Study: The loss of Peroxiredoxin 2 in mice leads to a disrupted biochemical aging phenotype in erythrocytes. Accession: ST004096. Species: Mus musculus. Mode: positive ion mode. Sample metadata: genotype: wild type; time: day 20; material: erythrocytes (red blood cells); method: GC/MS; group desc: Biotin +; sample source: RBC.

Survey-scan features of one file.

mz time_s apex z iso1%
102.9 1036 6.1e4 - -
205.2 1036 1.7e5 - -
253.1 1036 1.0e5 - -
326.1 1036 7.1e4 - -
55.1 1036 7.0e4 - -
162.7 1036 6.7e4 - -
145.0 1036 6.2e4 - -
329.1 1036 6.7e4 - -
210.1 1036 6.4e4 - -
57.1 1037 8.9e4 - -
149.2 1037 8.4e4 - -
431.2 1037 6.3e4 - -
69.2 1037 6.1e4 - -
204.3 1037 9.1e4 - -
71.3 1037 8.4e4 - -
324.3 1037 7.5e4 - -
265.1 1037 1.4e5 - -
415.2 1037 1.2e5 - -
190.1 1037 1.0e5 - -
146.2 1037 8.3e4 - -
88.9 1037 7.5e4 - -
222.1 1037 6.8e4 - -
163.1 1038 6.7e4 - -
197.1 1038 6.2e4 - -
279.3 1038 8.6e4 - -
401.2 1038 6.6e4 - -
176.9 1038 9.5e4 - -
220.8 1039 1.0e5 - -
162.7 1039 6.1e4 - -
219.1 1039 6.1e4 - -
194.2 1040 7.4e4 - -
205.7 1040 2.4e5 - -
97.1 1040 7.3e4 - -
177.1 1040 8.0e4 - -
325.1 1041 2.0e5 - -
280.5 1041 2.2e5 - -
264.7 1041 7.1e4 - -
117.0 1042 7.3e4 - -
267.1 1042 2.0e5 - -
429.1 1042 1.7e5 - -
194.2 1042 7.6e4 - -
197.3 1042 8.6e4 - -
343.1 1042 1.1e5 - -
118.8 1042 7.4e4 - -
160.8 1042 6.0e4 - -
430.2 1043 6.7e4 - -
176.8 1043 6.1e4 - -
340.8 1043 2.8e5 - -
310.6 1043 6.3e4 - -
189.1 1043 6.7e4 - -
295.0 1043 6.3e4 - -
269.1 1044 8.3e4 - -
195.1 1044 7.3e4 - -
325.9 1044 6.6e4 - -
249.1 1044 8.3e4 - -
204.3 1044 1.0e5 - -
59.1 1044 9.6e4 - -
279.9 1044 6.7e4 - -
311.3 1044 2.2e5 1 31
340.2 1044 8.9e4 - -
283.1 1045 2.6e5 - -
72.1 1045 1.1e5 - -
132.4 1045 8.4e4 - -
129.1 1045 6.1e4 - -
204.8 1045 1.3e5 - -
71.2 1045 8.0e4 - -
203.4 1045 6.2e4 - -
205.9 1045 2.3e5 - -
279.5 1045 9.5e4 - -
327.2 1046 1.7e5 - -
251.0 1046 7.3e4 - -
222.1 1046 6.5e4 - -
357.2 1046 6.4e4 - -
192.1 1047 1.5e5 - -
178.6 1047 6.3e4 - -
69.1 1047 6.8e4 - -
400.9 1047 6.5e4 1 42
176.8 1047 9.1e4 - -
103.0 1047 8.0e4 - -
220.7 1047 9.2e4 - -
253.1 1047 6.7e4 - -
284.1 1047 6.2e4 - -
268.0 1048 7.9e4 - -
328.1 1048 6.4e4 - -
266.2 1048 6.3e4 - -
313.3 1048 6.2e4 - -
431.1 1048 6.3e4 - -
197.1 1049 1.0e5 - -
210.1 1049 9.1e4 - -
205.5 1049 1.3e5 - -
249.1 1049 9.7e4 - -
194.1 1049 6.4e4 - -
96.6 1049 1.1e5 - -
221.8 1049 8.6e4 - -
251.0 1050 9.5e4 - -
269.2 1050 6.2e4 - -
414.6 1050 6.4e4 - -
72.3 1050 1.9e5 - -
340.0 1050 1.0e5 - -
324.7 1050 8.3e4 - -
415.1 1050 8.5e4 - -
146.4 1051 1.6e5 - -
162.7 1051 6.3e4 - -
355.1 1051 1.5e5 - -
105.1 1051 6.6e4 - -
266.1 1051 6.0e4 - -
134.1 1051 6.9e4 - -
220.7 1051 1.1e5 - -
401.0 1052 7.9e4 1 39
339.2 1052 8.0e4 - -
265.4 1052 1.1e5 - -
204.7 1052 1.3e5 - -
253.1 1052 1.0e5 - -
205.4 1053 1.8e5 - -
148.1 1053 1.1e5 - -
176.7 1053 9.6e4 - -
190.5 1053 7.0e4 - -
77.1 1053 6.5e4 - -
222.2 1053 7.9e4 - -
87.1 1053 7.3e4 - -
268.1 1054 7.3e4 - -
356.1 1054 9.3e4 1 35
249.0 1054 8.6e4 - -
165.1 1054 6.9e4 - -
279.9 1054 1.1e5 - -
197.1 1054 7.1e4 - -
269.2 1055 9.2e4 1 19
133.5 1055 1.1e5 - -
429.4 1055 6.7e4 - -
354.9 1055 1.3e5 - -
57.2 1055 7.6e4 - -
55.1 1056 8.7e4 - -
135.3 1056 7.4e4 - -
278.6 1056 6.9e4 - -
177.1 1056 1.3e5 - -
326.2 1056 7.8e4 - -
340.2 1056 1.0e5 - -
103.1 1056 6.3e4 - -
72.3 1056 2.2e5 - -
280.3 1056 1.3e5 - -
192.1 1056 1.3e5 - -
190.2 1056 9.0e4 - -
279.2 1056 8.7e4 - -
189.1 1057 1.0e5 - -
194.0 1057 6.1e4 - -
219.0 1057 7.4e4 - -
149.1 1057 1.1e5 - -
356.2 1057 9.3e4 - -
119.0 1057 7.6e4 - -
221.9 1057 7.0e4 - -
195.1 1057 6.2e4 - -
267.1 1058 1.7e5 - -
132.3 1058 7.0e4 - -
295.1 1058 6.7e4 - -
220.4 1058 6.5e4 - -
429.2 1058 1.2e5 - -
163.1 1058 7.9e4 - -
71.9 1058 6.7e4 - -
266.0 1059 7.3e4 - -
280.4 1059 1.4e5 - -
268.1 1059 7.3e4 - -
195.1 1059 6.1e4 - -
416.1 1059 7.3e4 - -
343.1 1060 1.6e5 - -
340.3 1060 9.5e4 - -
279.3 1060 6.5e4 - -
430.1 1060 8.5e4 - -
119.2 1060 7.6e4 - -
71.1 1060 6.1e4 - -
194.0 1060 7.0e4 - -
205.0 1061 1.3e5 - -
97.1 1061 6.8e4 - -
210.1 1061 6.4e4 - -
117.1 1061 7.3e4 - -
266.4 1061 7.0e4 - -
355.1 1061 1.5e5 - -
429.1 1061 1.4e5 - -
135.1 1061 1.4e5 - -
251.1 1061 8.8e4 - -
400.8 1061 7.1e4 - -
249.1 1062 7.5e4 - -
72.3 1062 2.2e5 - -
146.2 1062 1.1e5 - -
176.9 1062 9.0e4 - -
325.9 1062 8.3e4 - -
325.1 1062 1.4e5 - -
414.9 1063 9.6e4 - -
121.1 1063 6.9e4 - -
355.1 1063 1.4e5 - -
253.1 1064 8.6e4 - -
429.8 1064 8.4e4 - -
96.7 1064 1.1e5 - -
196.9 1064 6.3e4 - -
59.1 1064 8.9e4 - -
416.0 1064 6.3e4 - -
96.1 1065 2.2e5 - -
121.2 1065 6.7e4 - -
204.4 1065 7.7e4 - -
190.1 1065 7.1e4 - -
219.9 1065 6.4e4 - -
